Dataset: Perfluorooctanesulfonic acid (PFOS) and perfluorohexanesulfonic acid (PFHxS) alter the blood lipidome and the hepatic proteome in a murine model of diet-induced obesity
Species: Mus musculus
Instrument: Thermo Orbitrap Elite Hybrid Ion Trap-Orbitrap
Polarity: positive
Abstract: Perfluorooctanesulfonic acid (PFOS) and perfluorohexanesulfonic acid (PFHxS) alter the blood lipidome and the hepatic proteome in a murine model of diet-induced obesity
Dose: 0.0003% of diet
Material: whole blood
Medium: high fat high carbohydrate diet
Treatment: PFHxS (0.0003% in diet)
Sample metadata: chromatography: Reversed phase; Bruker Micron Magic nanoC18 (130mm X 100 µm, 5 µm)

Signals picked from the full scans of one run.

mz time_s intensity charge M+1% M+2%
792.565 3189 1.1e3 - - -
780.465 3192 1.4e3 - - -
581.285 3192 1.4e3 - - -
559.303 3192 1.2e3 - - -
792.245 3192 1.0e3 - - -
449.149 3195 7.9e3 1 20 -
482.324 3195 6.2e3 1 25 -
632.391 3195 2.2e3 1 48 -
417.040 3195 1.7e3 - - -
909.239 3195 1.2e3 - - -
493.113 3195 1.2e3 - - -
471.131 3198 1.0e4 - - -
430.888 3198 3.1e3 - - -
652.381 3198 2.2e3 - - -
601.088 3198 1.9e3 - - -
764.542 3198 1.5e3 - - -
791.246 3200 1.6e3 - - -
508.339 3200 1.5e3 - - -
647.511 3200 1.2e3 - - -
800.159 3202 1.4e3 - - -
838.554 3202 1.2e3 - - -
856.569 3202 1.1e3 - - -
782.226 3204 5.8e3 - - -
546.282 3204 1.8e3 - - -
473.099 3204 1.7e3 - - -
530.137 3204 1.6e3 - - -
788.615 3208 1.8e3 - - -
771.511 3208 1.3e3 - - -
1149.324 3208 1.1e3 - - -
832.534 3208 1.1e3 - - -
803.242 3208 1.0e3 - - -
850.250 3210 7.4e3 1 76 -
686.182 3210 2.2e3 - - -
1146.324 3210 1.8e3 1 98 -
730.159 3210 1.6e3 - - -
1001.286 3212 2.3e3 - - -
837.548 3212 1.7e3 - - -
1077.303 3212 1.5e3 - - -
500.933 3216 1.6e3 - - -
1221.345 3216 1.1e3 - - -
1080.261 3216 1.0e3 - - -
727.144 3218 1.6e3 - - -
687.182 3218 1.4e3 - - -
760.201 3218 1.3e3 - - -
852.248 3222 4.3e3 1 52 26
702.213 3222 3.0e3 1 59 -
930.263 3222 2.6e3 - - -
793.522 3222 1.4e3 2 78 -
788.616 3222 1.4e3 - - -
806.206 3225 1.8e3 1 64 -
547.359 3225 1.6e3 - - -
837.199 3226 1.4e3 1 79 -
761.204 3226 1.2e3 - - -
668.413 3229 2.0e3 - - -
704.211 3235 1.2e3 - - -
832.568 3235 1.1e3 - - -
998.287 3238 6.3e3 1 92 75
1185.307 3238 1.5e3 1 114 -
910.237 3238 1.3e3 - - -
799.181 3238 1.2e3 1 65 -
1002.285 3241 1.5e3 - - -
391.284 3250 1.2e3 - - -
